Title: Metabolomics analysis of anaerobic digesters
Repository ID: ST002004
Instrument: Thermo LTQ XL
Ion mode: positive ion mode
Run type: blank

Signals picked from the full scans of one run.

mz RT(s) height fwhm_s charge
136.940 833 2.4e5 9 -
438.378 833 5.8e3 6 -
66.149 833 5.7e3 6 -
141.005 833 4.8e3 5 -
325.072 834 1.2e4 10 -
277.105 834 6.5e3 29 -
443.333 834 6.4e3 32 -
289.113 834 5.9e3 17 -
105.042 835 7.1e3 5 -
98.975 835 5.9e3 37 -
165.116 835 4.6e3 6 -
60.044 836 2.2e5 4 -
164.117 836 7.7e3 15 -
136.940 837 2.5e5 20 -
165.109 839 5.4e4 5 -
104.107 840 1.1e4 35 -
201.026 840 1.0e4 64 -
415.282 840 6.4e3 23 -
60.044 841 2.2e5 6 -
192.141 841 3.7e4 55 -
384.081 841 5.6e3 5 -
459.307 841 5.6e3 8 -
165.109 842 5.0e4 18 -
96.921 842 2.0e4 39 -
568.331 842 7.7e3 15 -
503.333 843 8.0e3 34 -
263.178 843 4.7e3 14 -
155.154 844 8.4e3 96 -
151.096 844 7.1e3 27 -
237.979 844 4.4e3 11 -
96.921 845 1.5e4 11 -
268.098 845 1.3e4 13 -
326.064 845 7.0e3 8 -
163.968 845 4.5e3 8 -
104.992 846 3.4e4 60 -
325.072 846 1.3e4 6 -
399.998 846 4.8e3 5 -
164.103 847 1.0e4 44 -
526.430 847 7.9e3 5 -
384.025 847 6.7e3 5 -
195.122 847 4.4e3 7 -
60.044 848 2.3e5 7 -
326.068 848 1.3e4 44 -
297.991 848 7.4e3 38 -
172.152 848 5.3e3 18 -
407.205 849 5.1e3 7 -
325.072 850 1.3e4 5 -
59.066 851 6.8e3 11 -
114.894 851 5.8e3 9 -
64.015 852 3.4e5 4 -
105.042 852 1.1e4 31 -
95.060 852 6.8e3 19 -
480.280 852 5.7e3 7 -
109.076 852 5.2e3 13 -
101.071 853 1.7e5 24 -
120.966 853 1.4e5 17 -
459.308 853 6.4e3 4 -
64.015 854 3.3e5 9 -
288.117 854 6.9e3 6 -
60.044 855 2.3e5 7 -
163.968 855 7.1e3 9 -
547.360 855 4.6e3 20 -
378.321 856 8.0e3 40 -
233.078 856 5.4e3 8 -
96.921 857 1.9e4 26 -
326.067 857 1.2e4 9 -
218.033 857 7.9e3 25 -
655.382 857 5.3e3 9 -
180.987 857 4.7e3 5 -
286.107 858 9.8e3 24 -
64.015 859 3.4e5 4 -
118.086 859 1.5e5 19 -
204.015 859 4.8e3 10 -
286.120 860 9.9e3 13 -
164.116 860 9.0e3 26 -
105.042 861 1.3e4 9 -
60.044 862 2.4e5 22 -
158.012 862 8.3e3 10 -
124.086 862 8.3e3 69 -
155.087 862 7.0e3 12 -
98.919 862 5.5e3 6 -
499.373 862 5.0e3 8 -
288.117 863 1.0e4 31 -
79.029 863 7.2e3 22 -
309.098 863 4.7e3 15 -
325.073 864 1.7e4 25 -
114.091 865 8.6e3 17 -
117.113 865 3.7e4 40 -
180.978 865 1.7e4 87 -
256.973 865 6.7e3 5 -
526.431 865 6.0e3 9 -
131.162 865 5.7e3 12 -
415.282 865 4.7e3 8 -
198.950 865 4.6e3 10 -
136.940 866 2.8e5 24 -
118.086 866 1.9e5 5 -
326.067 867 1.6e4 26 -
139.914 867 6.7e3 5 -
269.101 867 5.2e3 11 -
612.358 867 4.8e3 9 -
